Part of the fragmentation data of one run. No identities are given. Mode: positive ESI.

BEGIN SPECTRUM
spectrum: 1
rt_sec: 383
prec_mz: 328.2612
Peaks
[328.2631:100.00]
[326.2491:11.61]
[326.1457:2.42]
[324.1939:2.31]
[310.9227:2.26]
[293.7910:2.72]
[285.2809:4.98]
[285.1954:2.52]
[285.0610:2.52]
[262.1327:2.26]
[260.1552:2.21]
[215.1981:2.21]
[214.1223:2.83]
[212.9680:2.47]
[205.1202:2.62]
[186.0813:4.01]
[174.0452:2.26]
[172.0753:4.83]
[168.0858:4.83]
[159.0728:4.73]
[155.2016:2.36]
[134.0873:2.16]
END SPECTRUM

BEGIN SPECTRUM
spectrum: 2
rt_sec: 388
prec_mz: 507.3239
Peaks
[507.3293:100.00]
[475.2915:2.81]
[473.2073:2.94]
[471.2097:3.14]
[468.8026:3.47]
[459.8416:3.08]
[436.2369:2.94]
[421.2247:2.75]
[382.1890:6.74]
[381.1872:3.14]
[373.8752:2.81]
[339.3133:2.88]
[326.9335:2.88]
[321.9945:3.08]
[305.1939:5.95]
[220.0827:2.68]
[211.1224:2.75]
[206.0304:2.81]
[158.0130:3.01]
[155.0706:2.88]
[147.0786:3.08]
[142.0573:3.21]
END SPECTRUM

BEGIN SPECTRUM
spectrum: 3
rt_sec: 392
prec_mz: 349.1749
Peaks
[349.1785:100.00]
[347.1651:7.46]
[329.2112:6.93]
[324.1117:7.28]
[317.7348:7.64]
[310.9123:7.10]
[309.1993:8.00]
[307.0963:10.48]
[306.8279:8.35]
[290.2617:7.28]
[288.8768:6.75]
[283.9235:9.41]
[263.2358:6.75]
[232.8099:7.64]
[226.9633:9.95]
[223.0266:6.57]
[220.9869:7.81]
[177.0852:6.57]
[175.1865:7.81]
[113.1024:8.00]
[107.9691:6.93]
[101.0718:8.70]
END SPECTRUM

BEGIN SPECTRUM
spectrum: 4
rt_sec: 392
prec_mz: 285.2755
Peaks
[285.2794:36.69]
[283.2244:49.63]
[273.1118:34.52]
[266.2597:35.96]
[225.1324:30.93]
[219.0566:33.11]
[202.0862:61.13]
[200.0734:37.40]
[196.1581:47.49]
[188.0724:64.75]
[187.0616:38.13]
[186.0535:100.00]
[176.0619:31.67]
[175.0599:92.82]
[174.0504:29.49]
[159.1380:38.84]
[147.0677:33.81]
[146.0585:33.11]
[135.1193:30.93]
[130.9312:30.93]
[121.1048:38.13]
[65.8936:29.49]
END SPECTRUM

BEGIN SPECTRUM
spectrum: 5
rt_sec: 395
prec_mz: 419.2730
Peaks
[419.2763:100.00]
[417.3903:6.27]
[417.2155:6.13]
[416.3674:12.27]
[414.3551:6.70]
[398.7451:7.28]
[390.1952:6.99]
[359.3302:5.71]
[348.0333:8.28]
[340.2067:6.85]
[335.0458:7.84]
[323.9403:6.13]
[303.1931:6.70]
[293.1368:6.56]
[291.9014:5.85]
[289.0100:8.28]
[286.2798:7.84]
[270.3239:6.99]
[255.0108:6.42]
[220.1329:5.85]
[150.0276:5.56]
[144.0920:5.71]
END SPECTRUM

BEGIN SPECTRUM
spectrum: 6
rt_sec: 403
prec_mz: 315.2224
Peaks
[315.2267:100.00]
[313.6799:4.63]
[313.3618:7.12]
[313.2324:19.98]
[294.1189:5.00]
[285.1757:5.00]
[259.0656:4.25]
[258.2016:4.25]
[256.8349:5.00]
[255.1699:5.73]
[222.9496:4.72]
[209.1065:4.53]
[205.2259:4.44]
[200.0623:4.25]
[175.0677:4.81]
[173.9116:4.44]
[161.0920:4.72]
[158.8772:4.90]
[154.1106:4.63]
[135.0038:9.53]
[119.0054:4.90]
[91.8600:4.16]
END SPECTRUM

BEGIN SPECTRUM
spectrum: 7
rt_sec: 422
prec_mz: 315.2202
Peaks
[313.2940:34.17]
[313.2070:100.00]
[296.3289:35.84]
[289.9211:34.17]
[286.0110:39.16]
[268.1673:40.00]
[255.2824:41.66]
[253.9077:37.50]
[248.9009:35.84]
[230.1110:35.84]
[202.0892:39.16]
[188.0855:50.00]
[186.0541:39.16]
[176.0709:39.16]
[175.0651:92.47]
[168.9238:36.67]
[150.9658:45.82]
[147.8551:36.67]
[113.0608:36.67]
[90.9815:37.50]
[79.0524:43.32]
[74.9616:32.49]
END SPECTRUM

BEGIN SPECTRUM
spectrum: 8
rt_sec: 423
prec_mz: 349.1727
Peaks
[346.3669:55.99]
[345.4195:69.08]
[345.1939:54.79]
[314.7643:55.99]
[313.2024:52.39]
[309.2095:100.00]
[308.9315:61.93]
[306.1852:65.48]
[303.9332:54.79]
[295.2339:63.13]
[281.2259:54.79]
[271.8685:52.39]
[257.1105:58.34]
[252.9764:58.34]
[246.8708:71.47]
[242.2686:69.08]
[235.0634:69.08]
[208.2481:57.18]
[173.1236:53.59]
[159.0034:71.47]
[146.9685:60.73]
[137.0653:52.39]
END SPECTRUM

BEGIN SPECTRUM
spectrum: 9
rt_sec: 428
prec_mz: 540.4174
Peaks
[540.4247:100.00]
[538.3467:4.45]
[515.2919:4.03]
[513.7664:4.12]
[500.9840:5.21]
[498.9952:6.30]
[493.9100:4.71]
[489.4846:4.03]
[455.3458:4.20]
[447.7057:4.54]
[344.9984:4.03]
[272.2988:5.55]
[271.2810:9.92]
[270.2795:33.28]
[256.2565:5.13]
[240.1273:4.96]
[197.0784:6.47]
[189.1695:4.62]
[183.0673:3.95]
[177.1288:5.55]
[169.0860:12.10]
[155.1062:6.13]
END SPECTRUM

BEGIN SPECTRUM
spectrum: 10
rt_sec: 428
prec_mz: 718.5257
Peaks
[611.8788:11.76]
[599.8502:8.09]
[579.5209:22.92]
[578.5222:27.93]
[577.9331:9.25]
[577.5211:100.00]
[577.3723:8.48]
[562.0393:8.67]
[510.9424:8.28]
[468.9136:7.90]
[463.3461:12.14]
[313.2740:14.06]
[301.9492:8.09]
[301.2097:10.02]
[282.2767:8.48]
[274.9055:11.18]
[273.7981:8.48]
[265.2540:15.42]
[216.9312:8.28]
[177.0838:10.02]
[151.1103:8.48]
[109.0975:8.86]
END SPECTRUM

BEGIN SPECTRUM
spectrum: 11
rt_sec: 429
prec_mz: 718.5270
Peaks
[716.5022:6.41]
[706.8995:7.14]
[583.9965:6.27]
[579.5145:8.60]
[578.5204:25.37]
[577.5213:100.00]
[450.3032:6.71]
[412.3597:6.71]
[362.9365:6.99]
[353.1887:7.29]
[340.2915:6.12]
[313.2696:8.31]
[310.9393:5.98]
[283.1651:6.12]
[247.2480:6.99]
[247.2056:6.12]
[221.9569:6.85]
[149.1289:7.29]
[128.9566:6.41]
[127.9103:7.14]
[115.0308:9.47]
[97.0996:7.73]
END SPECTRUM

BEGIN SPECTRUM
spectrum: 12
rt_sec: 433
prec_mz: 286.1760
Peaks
[286.1803:100.00]
[284.2552:11.67]
[283.2822:8.67]
[244.9762:8.51]
[243.9207:7.42]
[220.9294:7.73]
[214.0891:10.25]
[189.0808:17.03]
[188.0680:7.42]
[188.0000:7.26]
[187.1688:7.89]
[186.0549:26.17]
[177.9507:8.51]
[175.0631:34.38]
[173.9705:8.36]
[166.8512:8.51]
[165.1003:8.83]
[146.0631:8.67]
[135.0093:9.62]
[107.9678:7.57]
[102.0532:8.83]
[97.1054:8.20]
END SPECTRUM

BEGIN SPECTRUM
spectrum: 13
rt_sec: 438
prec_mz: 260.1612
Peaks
[260.1650:100.00]
[258.2494:4.95]
[258.1429:5.62]
[258.1013:6.07]
[249.8659:4.95]
[226.1084:5.85]
[219.0788:4.50]
[212.9145:6.52]
[205.9262:5.51]
[190.0847:5.40]
[189.0792:4.28]
[186.0541:4.50]
[175.0629:14.73]
[162.0566:4.72]
[161.0506:4.39]
[148.0634:4.39]
[147.0507:5.62]
[135.1642:4.61]
[134.9700:5.51]
[133.1017:5.40]
[133.0489:5.85]
[107.9657:5.85]
END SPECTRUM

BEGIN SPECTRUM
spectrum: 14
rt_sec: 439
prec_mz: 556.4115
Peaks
[556.4197:100.00]
[554.4697:6.98]
[554.3614:12.83]
[552.3649:8.76]
[551.6340:11.36]
[539.4808:7.95]
[513.7794:8.12]
[438.0034:7.46]
[386.1928:8.93]
[371.2198:8.93]
[370.2926:7.31]
[368.2317:7.95]
[350.6871:6.98]
[297.1660:10.39]
[286.2715:8.12]
[256.2671:7.14]
[247.0241:9.58]
[197.0768:8.93]
[193.0975:7.14]
[174.2197:9.09]
[169.1127:8.93]
[147.9942:6.98]
END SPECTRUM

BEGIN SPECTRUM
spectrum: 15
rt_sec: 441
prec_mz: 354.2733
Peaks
[354.2784:100.00]
[352.2831:6.14]
[352.2271:6.29]
[352.1748:5.69]
[338.3384:7.04]
[331.2944:6.59]
[321.3234:7.78]
[319.3698:6.44]
[315.8769:6.44]
[307.9316:6.14]
[304.1930:6.74]
[297.9921:6.14]
[267.2618:5.69]
[257.1740:5.54]
[245.7369:7.64]
[196.9736:6.29]
[161.1304:6.74]
[159.0680:7.78]
[150.8067:7.48]
[129.1324:8.53]
[80.9405:7.48]
[76.0230:6.44]
END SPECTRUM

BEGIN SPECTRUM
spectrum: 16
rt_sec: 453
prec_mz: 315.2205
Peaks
[315.2247:100.00]
[313.3550:9.55]
[313.2120:19.51]
[313.1528:5.73]
[296.3399:6.55]
[295.2200:9.28]
[293.1688:7.09]
[274.1994:6.14]
[271.9536:7.91]
[263.0628:5.87]
[219.2109:6.00]
[214.0798:6.00]
[186.0540:5.87]
[178.7821:6.68]
[175.0820:5.73]
[175.0584:6.55]
[173.1339:6.00]
[168.0790:6.00]
[132.0567:7.91]
[123.0246:5.87]
[121.1142:5.59]
[106.0820:7.23]
END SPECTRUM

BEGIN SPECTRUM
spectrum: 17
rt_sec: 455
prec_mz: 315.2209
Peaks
[315.2238:100.00]
[313.3553:6.74]
[313.2537:6.02]
[313.2079:12.45]
[313.1247:4.57]
[303.0941:4.88]
[290.0869:4.36]
[287.9794:5.08]
[282.3380:4.57]
[279.0011:4.77]
[259.2845:4.88]
[256.3165:4.67]
[233.8993:4.36]
[188.0706:4.77]
[175.0663:8.92]
[164.2063:4.36]
[146.0604:5.08]
[120.0545:4.36]
[116.0379:5.29]
[115.0412:4.25]
[96.0103:4.88]
[95.0787:4.46]
END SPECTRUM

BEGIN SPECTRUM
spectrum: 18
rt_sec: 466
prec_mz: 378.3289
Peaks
[360.2603:32.69]
[357.6779:25.49]
[357.2002:24.84]
[354.2579:24.18]
[348.2466:26.14]
[344.7649:26.80]
[338.9082:26.80]
[336.1883:28.77]
[327.0934:28.10]
[323.2613:30.06]
[320.2275:26.14]
[311.1917:52.94]
[305.1309:26.14]
[294.1767:26.14]
[293.1761:100.00]
[233.1117:24.18]
[226.9734:29.41]
[206.7832:26.80]
[186.1353:30.06]
[159.9682:25.49]
[147.0793:26.14]
[133.0899:32.02]
END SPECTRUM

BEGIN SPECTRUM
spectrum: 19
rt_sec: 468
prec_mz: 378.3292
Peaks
[378.3344:100.00]
[376.3196:8.23]
[365.0233:3.72]
[339.2306:3.81]
[334.2211:4.07]
[330.0834:3.98]
[316.7723:4.24]
[315.9689:3.98]
[312.1922:4.68]
[311.1902:13.60]
[294.1802:7.53]
[293.1795:10.13]
[288.8782:5.11]
[284.0523:3.90]
[268.9888:3.90]
[230.9174:3.81]
[195.1182:4.07]
[191.0841:4.85]
[178.0326:4.16]
[148.1163:3.98]
[144.8987:3.98]
[135.0066:3.98]
END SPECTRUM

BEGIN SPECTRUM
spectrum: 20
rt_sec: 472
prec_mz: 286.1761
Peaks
[286.1768:100.00]
[284.2711:12.96]
[284.1656:12.68]
[284.1268:18.44]
[225.0983:14.70]
[221.9064:14.12]
[200.0862:16.71]
[188.0681:26.22]
[187.1661:15.56]
[186.0555:24.21]
[176.0685:25.37]
[175.0612:50.73]
[158.8883:13.26]
[146.0662:15.27]
[144.1026:13.55]
[125.0927:14.12]
[123.1154:12.68]
[122.9146:13.26]
[113.9832:17.29]
[103.0749:19.02]
[98.1060:12.96]
[93.9607:14.99]
END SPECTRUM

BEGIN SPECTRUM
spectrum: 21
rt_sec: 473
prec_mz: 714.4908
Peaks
[712.4377:10.88]
[712.3749:8.26]
[671.4755:8.07]
[651.8373:8.26]
[578.5201:32.45]
[577.5916:8.63]
[577.5212:100.00]
[576.4953:10.88]
[576.2134:8.07]
[574.0280:8.07]
[573.5007:8.26]
[539.4122:8.26]
[533.3384:10.32]
[516.8697:9.57]
[403.2505:8.26]
[339.2937:12.76]
[239.2341:15.20]
[234.9296:10.32]
[125.1327:8.63]
[123.1176:8.63]
[111.1313:8.07]
[95.0913:11.25]
END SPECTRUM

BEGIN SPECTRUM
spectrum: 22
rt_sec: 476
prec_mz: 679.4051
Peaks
[677.4756:100.00]
[677.4341:34.73]
[676.9846:28.73]
[676.4944:42.51]
[676.3561:34.73]
[663.4730:25.13]
[602.3836:26.95]
[593.5476:25.13]
[541.6570:25.13]
[536.4731:38.31]
[451.8593:25.13]
[427.3598:25.13]
[424.2803:31.13]
[379.2497:25.13]
[378.3319:28.73]
[341.1921:25.13]
[324.2510:28.73]
[285.1815:35.33]
[256.0692:24.55]
[206.0152:25.74]
[191.1428:28.73]
[95.0558:26.34]
END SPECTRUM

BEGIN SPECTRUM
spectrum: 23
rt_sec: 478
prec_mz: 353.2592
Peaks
[351.1283:46.32]
[348.1704:52.65]
[338.9686:52.65]
[338.3394:100.00]
[331.3039:48.42]
[313.1439:50.55]
[312.0216:48.42]
[311.1500:44.23]
[310.3053:44.23]
[308.1359:45.26]
[282.2859:45.26]
[255.2549:52.65]
[253.1421:53.71]
[251.2461:52.65]
[209.0193:63.16]
[196.1601:43.16]
[181.0516:44.23]
[172.0865:64.23]
[157.0506:47.39]
[155.8236:60.00]
[142.1225:46.32]
[139.1475:42.10]
END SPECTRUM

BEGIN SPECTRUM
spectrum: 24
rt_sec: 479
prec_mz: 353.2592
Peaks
[338.9833:63.26]
[338.3409:100.00]
[326.7785:67.09]
[326.2931:60.76]
[311.1461:89.88]
[297.2232:60.76]
[296.1385:69.60]
[281.7245:75.93]
[265.2310:59.48]
[254.1277:65.82]
[241.8548:68.32]
[206.1268:69.60]
[201.0562:59.48]
[188.1043:67.09]
[187.0524:62.03]
[166.1251:60.76]
[166.0071:64.54]
[159.0644:70.87]
[156.9833:63.26]
[154.9977:69.60]
[123.1180:70.87]
[111.1190:79.71]
END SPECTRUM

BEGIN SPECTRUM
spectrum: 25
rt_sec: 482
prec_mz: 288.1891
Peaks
[286.2861:11.29]
[286.1776:100.00]
[286.1035:9.67]
[283.2766:7.90]
[273.2174:14.35]
[236.9201:8.22]
[222.1445:9.35]
[188.0689:7.74]
[186.0535:25.64]
[179.8677:8.38]
[176.0704:11.45]
[175.0641:18.07]
[174.9989:7.74]
[162.0547:8.38]
[160.1342:23.21]
[157.0857:7.74]
[156.1966:10.80]
[149.0220:15.97]
[147.0754:7.90]
[137.0963:8.22]
[119.0826:7.58]
[47.0661:7.90]
END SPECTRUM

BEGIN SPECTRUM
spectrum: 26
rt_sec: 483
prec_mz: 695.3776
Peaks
[693.5201:37.35]
[692.5206:30.73]
[692.5118:19.27]
[678.3998:13.85]
[663.1204:16.57]
[637.4267:15.66]
[617.2975:14.46]
[553.5109:35.23]
[552.5006:95.48]
[551.4981:100.00]
[527.9044:15.96]
[428.2165:13.85]
[354.8859:16.27]
[314.2755:14.16]
[311.2943:23.80]
[311.1895:16.27]
[283.2799:14.16]
[277.1911:16.57]
[213.1767:13.55]
[169.0100:13.85]
[164.0085:14.46]
[135.0052:14.16]
END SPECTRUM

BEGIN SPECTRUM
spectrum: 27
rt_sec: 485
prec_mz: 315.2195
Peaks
[313.2675:42.57]
[313.2147:100.00]
[296.3346:49.51]
[296.1182:51.50]
[283.8898:42.57]
[281.2385:49.51]
[275.7981:53.45]
[272.2999:48.50]
[271.1439:42.57]
[252.7847:42.57]
[219.0002:38.60]
[218.1426:44.56]
[201.0366:42.57]
[187.0525:39.61]
[176.0771:41.60]
[175.0682:79.22]
[167.1475:52.48]
[147.0078:58.40]
[146.0643:43.55]
[141.1258:43.55]
[140.0076:60.39]
[74.9741:47.52]
END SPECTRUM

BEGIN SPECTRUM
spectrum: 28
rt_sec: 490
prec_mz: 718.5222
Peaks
[693.3884:3.16]
[623.7723:3.35]
[579.5263:13.46]
[578.5223:42.48]
[578.3818:3.48]
[577.5189:100.00]
[575.5081:9.61]
[553.2609:4.05]
[551.5352:3.10]
[547.4874:5.06]
[532.3679:3.22]
[435.7566:3.16]
[313.2767:5.82]
[309.3012:3.48]
[283.2881:3.54]
[282.3138:3.92]
[282.2771:4.05]
[264.2379:3.48]
[239.2256:3.03]
[220.9366:3.22]
[173.0804:3.48]
[111.1171:3.29]
END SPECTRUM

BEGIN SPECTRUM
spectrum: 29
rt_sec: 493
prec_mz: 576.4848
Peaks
[574.3940:13.50]
[567.3768:9.33]
[565.2791:9.53]
[532.1066:9.92]
[505.2811:9.92]
[465.3216:9.33]
[440.3295:9.72]
[396.8219:10.51]
[316.3241:21.63]
[299.3147:30.94]
[298.9265:10.32]
[298.3102:90.51]
[298.1736:9.72]
[260.1704:9.13]
[239.0510:10.12]
[226.9485:9.33]
[220.1787:18.66]
[219.1747:100.00]
[208.7670:10.32]
[175.1152:9.53]
[133.0636:10.71]
[76.9565:9.92]
END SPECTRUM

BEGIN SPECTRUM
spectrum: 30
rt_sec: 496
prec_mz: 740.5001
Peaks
[738.9661:24.48]
[738.4673:100.00]
[737.4869:31.99]
[736.9946:34.99]
[697.2987:25.00]
[605.1103:21.99]
[603.5363:65.98]
[578.5236:36.98]
[468.3747:22.49]
[448.8300:25.00]
[413.2630:22.49]
[387.1824:21.49]
[344.7574:24.48]
[343.2443:24.48]
[287.1793:24.48]
[270.9696:22.49]
[207.1461:21.99]
[188.1052:32.49]
[167.9827:21.99]
[162.1086:24.48]
[120.9698:21.99]
[97.1003:27.50]
END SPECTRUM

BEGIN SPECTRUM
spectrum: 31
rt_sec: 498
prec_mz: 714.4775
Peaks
[712.2643:5.09]
[711.4200:8.76]
[692.8875:5.19]
[683.0392:4.89]
[660.2861:6.62]
[588.3613:4.79]
[578.5190:30.25]
[577.6177:4.58]
[577.5193:100.00]
[573.4827:5.60]
[557.9103:4.58]
[552.5128:5.09]
[551.3031:5.50]
[484.3826:4.89]
[441.2579:5.80]
[369.3498:4.89]
[313.2739:4.99]
[282.2742:11.20]
[265.2596:6.82]
[226.9550:4.79]
[167.1381:4.89]
[109.1172:4.99]
END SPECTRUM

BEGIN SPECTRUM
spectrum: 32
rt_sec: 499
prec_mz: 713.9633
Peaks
[710.3331:9.78]
[675.2770:10.42]
[661.5828:10.58]
[659.2847:7.37]
[578.5206:26.29]
[577.5197:100.00]
[575.5073:12.18]
[573.4882:11.38]
[558.4608:8.17]
[552.5142:8.01]
[483.8161:8.81]
[376.9852:7.53]
[344.8762:8.97]
[333.1820:7.37]
[282.2745:8.01]
[273.9721:8.65]
[266.9595:9.14]
[221.1326:7.53]
[169.0136:7.21]
[164.0222:10.25]
[135.1170:8.97]
[116.8831:7.69]
END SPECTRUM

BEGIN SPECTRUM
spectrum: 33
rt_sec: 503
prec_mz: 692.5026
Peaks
[617.1325:10.02]
[576.2996:9.00]
[559.9141:9.20]
[555.2532:9.61]
[553.5130:16.56]
[552.5047:26.78]
[551.5007:100.00]
[550.4936:10.63]
[549.4813:17.99]
[444.0459:9.00]
[413.3173:9.00]
[380.2758:8.80]
[339.2849:8.80]
[314.2806:9.00]
[311.2613:10.02]
[292.9132:13.29]
[283.2772:10.63]
[256.2556:10.84]
[238.2185:10.63]
[169.1920:9.00]
[166.1132:11.25]
[160.1110:8.80]
END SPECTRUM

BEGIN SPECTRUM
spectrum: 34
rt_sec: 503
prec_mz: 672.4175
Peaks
[670.4562:69.05]
[669.9597:100.00]
[669.2866:52.72]
[668.0723:62.69]
[656.5965:43.63]
[656.0460:39.98]
[640.4274:41.81]
[639.4207:55.43]
[636.4455:42.72]
[632.9265:40.89]
[628.9031:42.72]
[546.3339:42.72]
[526.0206:47.26]
[412.2258:42.72]
[377.2128:40.89]
[323.1735:94.52]
[307.2268:44.52]
[186.9636:39.98]
[158.9649:42.72]
[144.0728:48.17]
[133.0868:59.08]
[91.9491:45.44]
END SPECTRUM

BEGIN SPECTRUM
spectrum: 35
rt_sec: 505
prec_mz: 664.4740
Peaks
[525.4788:9.14]
[524.4757:42.92]
[523.4714:100.00]
END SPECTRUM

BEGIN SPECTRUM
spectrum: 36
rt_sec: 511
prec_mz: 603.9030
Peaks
[595.8997:100.00]
[595.3944:80.42]
[561.6619:56.70]
[548.3446:48.45]
[507.4131:77.32]
[482.2606:56.70]
[479.8385:83.51]
[473.2972:49.50]
[440.1798:48.45]
[414.2885:48.45]
[397.2943:55.69]
[374.7549:57.74]
[360.7251:95.90]
[351.8539:47.44]
[331.2194:52.59]
[325.2031:47.44]
[320.1846:49.50]
[287.1490:52.59]
[254.1385:62.89]
[221.1382:52.59]
[161.1196:58.78]
[144.0751:55.69]
END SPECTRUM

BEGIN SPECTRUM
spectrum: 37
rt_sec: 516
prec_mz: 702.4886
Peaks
[700.5554:14.81]
[699.4862:9.41]
[677.2888:10.63]
[661.2927:22.47]
[660.2911:42.68]
[659.6281:8.01]
[659.2872:100.00]
[607.4620:8.19]
[570.3437:8.36]
[563.5544:11.15]
[563.4943:10.97]
[562.4858:14.98]
[561.4824:58.89]
[553.2518:9.75]
[444.2888:8.71]
[391.3083:8.01]
[325.2712:9.58]
[283.1438:8.54]
[280.2628:9.75]
[184.0735:14.11]
[174.0847:8.54]
[137.1085:10.63]
END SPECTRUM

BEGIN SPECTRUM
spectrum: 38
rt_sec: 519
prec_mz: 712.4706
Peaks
[709.9846:11.11]
[708.4590:16.03]
[576.5035:28.41]
[575.4990:100.00]
[572.4792:10.90]
[571.4754:37.39]
[551.3163:10.68]
[550.4908:19.66]
[549.4866:48.09]
[415.2287:17.31]
[381.3048:10.26]
[356.2867:12.40]
[311.2538:11.11]
[211.2094:18.16]
[191.1878:10.26]
[164.0082:40.61]
[149.1319:22.64]
[145.1206:12.60]
[120.9664:20.95]
[107.0834:10.04]
[99.9721:10.68]
[86.9233:11.11]
END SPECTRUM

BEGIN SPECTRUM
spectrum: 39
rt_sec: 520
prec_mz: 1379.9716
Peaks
[1099.2260:6.74]
[718.5460:5.74]
[691.5164:9.36]
[690.5045:13.23]
[689.4652:6.24]
[687.4811:5.12]
[647.4855:7.74]
[578.5222:5.24]
[578.4408:5.62]
[554.3386:5.62]
[552.4924:10.11]
[551.4874:14.48]
[550.4916:38.82]
[549.4844:100.00]
[549.3558:5.99]
[547.4690:7.74]
[545.2733:5.24]
[523.4694:8.49]
[521.3525:6.62]
[475.1992:5.24]
[384.2240:7.49]
[349.3425:7.12]
END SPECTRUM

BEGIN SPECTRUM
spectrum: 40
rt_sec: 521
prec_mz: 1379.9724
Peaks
[1379.9911:10.97]
[738.4947:5.81]
[713.5035:6.58]
[691.4926:8.51]
[690.5889:6.06]
[690.5081:15.61]
[669.4401:6.45]
[577.5145:17.03]
[576.5123:10.97]
[575.4963:8.13]
[568.7003:5.16]
[553.2532:5.16]
[551.4832:21.68]
[550.4876:44.78]
[549.4855:100.00]
[524.4733:5.29]
[523.4642:8.39]
[480.3046:5.81]
[421.7042:5.29]
[280.2615:5.68]
[181.7868:6.97]
[166.0335:5.68]
END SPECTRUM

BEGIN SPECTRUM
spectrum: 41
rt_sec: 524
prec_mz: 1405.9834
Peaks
[1272.8840:10.28]
[717.5325:12.76]
[716.5142:25.15]
[714.4850:12.38]
[713.4947:12.38]
[712.4789:10.10]
[690.5081:12.95]
[657.4156:11.05]
[579.5234:8.95]
[578.5186:13.15]
[577.5180:24.19]
[576.5085:42.09]
[576.0877:11.05]
[575.5026:100.00]
[551.4980:9.72]
[550.4916:21.34]
[549.4872:57.71]
[523.4619:11.24]
[480.2995:9.52]
[339.2920:9.14]
[322.2415:8.57]
[164.0062:30.10]
END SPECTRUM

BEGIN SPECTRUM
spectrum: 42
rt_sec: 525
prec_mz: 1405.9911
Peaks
[1406.0099:12.16]
[877.7554:9.50]
[717.5118:10.50]
[716.5230:21.17]
[714.5052:11.66]
[713.4825:10.67]
[712.4855:16.00]
[692.5336:12.67]
[691.5001:9.83]
[579.5236:13.33]
[578.5268:16.66]
[577.5176:32.67]
[576.5040:26.83]
[575.6287:8.17]
[575.5004:100.00]
[551.5027:9.83]
[550.4933:48.34]
[550.2935:8.83]
[549.4869:92.48]
[481.3286:8.00]
[280.2634:8.50]
[164.0073:12.00]
END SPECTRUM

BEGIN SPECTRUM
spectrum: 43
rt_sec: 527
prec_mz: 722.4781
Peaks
[720.5441:12.40]
[720.5302:11.47]
[719.5346:21.07]
[718.5319:20.26]
[580.5220:10.13]
[579.5211:29.32]
[578.5222:65.87]
[577.5150:100.00]
[576.5086:8.67]
[575.4935:13.73]
[549.4854:9.74]
[421.7679:7.20]
[321.2592:7.46]
[315.2779:7.46]
[313.2673:9.60]
[282.3261:8.00]
[282.2830:16.27]
[240.2427:8.26]
[201.7707:7.20]
[146.9861:7.60]
[124.0182:7.20]
[109.1021:12.40]
END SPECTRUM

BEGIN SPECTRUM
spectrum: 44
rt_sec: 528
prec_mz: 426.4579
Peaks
[423.3405:80.26]
[418.1791:59.34]
[385.1235:51.18]
[324.3334:53.51]
[322.1369:51.18]
[321.2233:52.32]
[314.2080:51.18]
[313.2001:55.83]
[311.2986:55.83]
[309.1706:61.66]
[301.2144:67.45]
[299.0698:57.01]
[296.1949:77.94]
[295.1940:53.51]
[285.7228:62.81]
[276.7800:70.96]
[275.1306:60.48]
[270.2741:52.32]
[267.2763:50.00]
[244.2660:100.00]
[226.2530:50.00]
[128.9613:67.45]
END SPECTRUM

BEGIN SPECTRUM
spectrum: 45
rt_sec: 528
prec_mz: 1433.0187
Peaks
[741.5223:9.09]
[740.5018:10.97]
[739.5017:10.35]
[738.5140:19.75]
[734.4654:13.01]
[719.5641:8.15]
[718.5305:7.68]
[717.5146:11.13]
[716.5148:17.71]
[712.4896:14.58]
[579.5200:7.06]
[578.9250:6.90]
[578.5208:10.19]
[577.5149:32.59]
[576.5048:46.39]
[575.5010:100.00]
[550.4979:6.90]
[549.4801:8.15]
[369.1920:8.94]
[350.2823:6.59]
[320.2789:8.31]
[318.1885:7.53]
END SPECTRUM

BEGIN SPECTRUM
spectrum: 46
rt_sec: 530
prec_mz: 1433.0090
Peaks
[739.5074:6.71]
[718.5264:8.36]
[717.2168:5.89]
[716.5179:14.53]
[712.4729:12.60]
[691.5030:9.18]
[671.4497:5.62]
[648.1349:5.62]
[599.4954:5.62]
[578.5184:8.22]
[577.5125:39.99]
[576.5062:57.37]
[576.4435:6.16]
[575.5787:5.62]
[575.5036:100.00]
[549.4784:8.08]
[507.2259:5.48]
[480.3323:5.62]
[326.3753:6.03]
[311.2647:10.82]
[280.2603:5.75]
[237.2197:6.99]
END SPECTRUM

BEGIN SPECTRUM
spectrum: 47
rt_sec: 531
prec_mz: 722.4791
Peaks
[722.4824:7.56]
[720.5369:6.99]
[719.5369:30.35]
[718.5306:48.56]
[641.4449:5.73]
[580.5274:7.10]
[579.5230:18.55]
[578.5178:83.15]
[577.5161:100.00]
[576.5164:14.78]
[575.4997:14.21]
[549.4929:7.67]
[476.3413:6.19]
[328.1893:5.96]
[327.1988:5.73]
[266.2524:5.84]
[239.2357:9.05]
[237.2257:9.39]
[217.1278:6.30]
[167.1624:6.07]
[165.1669:5.73]
[120.8913:6.07]
END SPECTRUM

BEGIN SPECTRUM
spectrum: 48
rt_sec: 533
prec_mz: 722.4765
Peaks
[720.5411:7.55]
[720.1660:5.44]
[719.5367:29.30]
[718.5356:26.68]
[579.5236:12.49]
[578.5182:46.63]
[577.5146:100.00]
[576.5408:7.55]
[576.5074:9.67]
[575.4958:6.95]
[549.4872:5.84]
[450.7509:5.24]
[340.2989:5.54]
[266.2566:8.26]
[246.1028:4.73]
[240.2262:5.04]
[213.0627:5.44]
[189.0793:4.83]
[149.1310:5.64]
[113.0961:6.45]
[111.1166:6.14]
[95.0903:4.93]
END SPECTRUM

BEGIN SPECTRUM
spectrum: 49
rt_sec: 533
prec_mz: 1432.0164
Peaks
[1432.0289:21.57]
[741.5092:8.01]
[739.5097:8.28]
[738.5054:18.59]
[718.5192:14.25]
[717.5361:16.69]
[716.5266:25.10]
[712.4846:27.42]
[670.4547:6.38]
[577.5153:52.39]
[576.5032:64.99]
[576.2179:6.79]
[575.5009:100.00]
[559.3159:6.51]
[549.4881:12.62]
[480.3047:6.92]
[434.2766:6.38]
[355.0605:6.92]
[311.2690:7.06]
[276.2763:7.73]
[135.1156:6.79]
[123.1175:7.19]
END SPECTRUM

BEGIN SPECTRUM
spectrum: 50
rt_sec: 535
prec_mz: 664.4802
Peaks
[664.4880:13.38]
[662.4805:6.23]
[661.4755:4.04]
[552.1340:3.31]
[525.4760:6.95]
[524.4760:48.80]
[523.4711:100.00]
[486.3679:3.51]
[410.2686:4.37]
[379.7484:3.71]
[379.2398:3.44]
[378.2424:3.97]
[356.7457:3.31]
[339.2237:3.78]
[315.1881:3.31]
[285.2430:3.24]
[282.2723:4.31]
[254.2489:4.90]
[239.2307:3.51]
[188.0980:3.31]
[177.1002:4.24]
[151.1466:3.38]
END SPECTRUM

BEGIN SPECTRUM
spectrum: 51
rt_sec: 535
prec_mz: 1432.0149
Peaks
[1432.0286:4.50]
[740.5239:5.91]
[739.5071:4.02]
[738.5103:11.59]
[718.5300:4.89]
[717.5242:7.18]
[716.5207:21.69]
[714.5139:3.55]
[712.4822:5.76]
[640.1893:3.63]
[578.5118:10.72]
[577.5109:16.96]
[576.5046:36.21]
[575.5032:100.00]
[553.5095:3.63]
[553.2802:3.86]
[465.2964:3.78]
[435.2966:3.63]
[432.0686:3.63]
[323.1364:3.86]
[280.2636:3.94]
[164.0093:5.76]
END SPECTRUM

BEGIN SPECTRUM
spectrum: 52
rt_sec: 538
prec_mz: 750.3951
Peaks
[747.5590:3.13]
[746.5774:3.71]
[713.3821:5.46]
[712.3795:20.08]
[711.3788:49.44]
[710.3820:54.83]
[709.3775:100.00]
[695.3584:3.13]
[694.3426:6.21]
[693.3484:9.40]
[650.3279:3.13]
[578.5386:4.53]
[549.4858:4.41]
[533.3188:3.08]
[466.2451:4.06]
[443.2825:3.08]
[198.9755:3.08]
END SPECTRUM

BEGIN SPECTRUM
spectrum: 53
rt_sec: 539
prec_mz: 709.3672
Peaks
[706.5097:68.07]
[705.5055:47.90]
[669.4468:65.53]
[571.4724:49.58]
[566.8223:45.39]
[551.4933:36.13]
[550.4790:39.50]
[549.4839:83.20]
[482.1509:42.02]
[433.1278:50.44]
[429.2192:36.13]
[415.2204:42.02]
[325.2393:42.85]
[287.0753:35.30]
[222.2351:47.90]
[184.0753:57.96]
[164.0092:100.00]
[135.1177:52.10]
[123.1196:36.96]
[120.9660:71.44]
[97.1033:37.82]
[95.0863:38.65]
END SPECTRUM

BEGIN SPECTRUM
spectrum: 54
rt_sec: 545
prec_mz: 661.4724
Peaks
[661.4772:30.08]
[658.5229:8.23]
[563.9796:7.73]
[524.8390:7.56]
[524.4727:25.54]
[523.4734:100.00]
[493.6579:10.08]
[459.2817:7.73]
[398.2592:10.08]
[379.2515:18.32]
[378.2535:9.75]
[377.7335:37.13]
[353.2519:7.56]
[352.3101:8.23]
[327.2452:7.90]
[285.2480:10.75]
[267.0999:8.07]
[266.1577:9.08]
[265.9629:7.90]
[255.2477:7.56]
[254.2505:8.40]
[97.1034:9.24]
END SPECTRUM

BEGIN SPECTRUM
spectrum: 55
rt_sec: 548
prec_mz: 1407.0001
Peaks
[1407.0184:7.62]
[1255.2305:6.94]
[839.1461:6.94]
[760.5164:7.48]
[738.4985:10.07]
[719.5424:5.99]
[717.5353:7.76]
[716.5176:13.06]
[691.5084:5.85]
[690.5046:12.38]
[578.5241:9.93]
[577.5120:17.00]
[576.5038:39.87]
[575.5002:100.00]
[553.5137:6.12]
[551.4941:11.16]
[550.4922:42.04]
[549.4888:41.36]
[531.0145:6.67]
[339.2893:5.99]
[293.2472:6.12]
[165.0565:5.71]
END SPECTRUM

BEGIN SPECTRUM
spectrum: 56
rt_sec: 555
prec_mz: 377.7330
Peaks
[377.7361:100.00]
[375.1979:47.17]
[375.1639:90.58]
[359.3180:66.02]
[344.2255:47.17]
[343.7715:46.22]
[342.3123:37.74]
[341.3051:52.83]
[324.0199:37.74]
[295.0591:46.22]
[294.1799:48.12]
[293.1788:42.46]
[261.1266:54.74]
[249.2585:38.67]
[242.8725:54.74]
[235.8171:41.50]
[210.9700:37.74]
[175.9993:47.17]
[174.9450:70.75]
[172.9531:43.41]
[151.0952:44.34]
[128.9561:55.66]
END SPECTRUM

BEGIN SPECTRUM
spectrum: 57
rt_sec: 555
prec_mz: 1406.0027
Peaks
[1406.0225:14.97]
[1112.9059:7.56]
[802.2836:8.50]
[760.4897:13.39]
[716.5207:10.86]
[692.5264:8.34]
[690.5096:16.22]
[578.5146:12.29]
[577.5832:7.09]
[577.5295:12.44]
[576.5024:34.01]
[575.5016:71.34]
[575.3712:6.62]
[574.5363:6.30]
[551.5026:12.76]
[550.4926:43.95]
[549.4861:100.00]
[454.3048:6.14]
[402.1232:7.40]
[361.8783:9.13]
[312.2589:7.56]
[280.2643:12.92]
END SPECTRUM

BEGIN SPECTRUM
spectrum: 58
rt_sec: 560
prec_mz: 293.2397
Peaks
[293.2436:69.63]
[274.2144:4.42]
[273.2165:11.10]
[273.0966:4.91]
[224.1344:5.40]
[218.2573:4.91]
[205.1725:4.42]
[192.0314:5.01]
[174.0015:7.07]
[161.1370:12.87]
[161.0617:5.50]
[160.1334:100.00]
[159.9405:5.50]
[159.8122:4.32]
[158.1090:4.32]
[155.1529:5.01]
[149.0262:5.30]
[142.1230:16.02]
[140.1102:4.62]
[125.1324:6.48]
[102.8646:5.89]
[91.9443:5.11]
END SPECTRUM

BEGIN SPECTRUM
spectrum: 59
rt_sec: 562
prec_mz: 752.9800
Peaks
[752.9867:12.38]
[751.4026:6.94]
[751.0159:4.32]
[750.5110:7.28]
[750.4062:3.68]
[714.3803:3.79]
[713.3870:6.38]
[712.3817:21.98]
[711.3792:66.36]
[710.3846:46.46]
[709.3796:100.00]
[184.0780:3.15]
END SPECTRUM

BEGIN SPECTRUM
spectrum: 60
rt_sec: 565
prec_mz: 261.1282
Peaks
[261.1313:100.00]
[259.1867:4.04]
[259.1563:4.13]
[259.1148:6.34]
[259.0806:6.79]
[258.1929:5.42]
[258.1499:4.04]
[250.1640:4.78]
[235.0905:3.86]
[219.1312:4.04]
[217.1446:4.41]
[216.1927:4.22]
[208.1377:7.71]
[204.1591:4.59]
[199.2452:4.22]
[199.1354:4.32]
[196.9764:5.23]
[188.2232:3.67]
[175.0662:6.98]
[165.1228:4.04]
[165.0717:3.77]
[146.0618:4.78]
END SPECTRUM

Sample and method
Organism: Pseudomonas
MS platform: maXis
Preparation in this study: Bacterial cultures extracted with ethyl acetate or methanol; LC-MS on a maXis qTOF.
Extract: ethyl acetate
Data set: Pseudomonas Isolates HumanLung CF
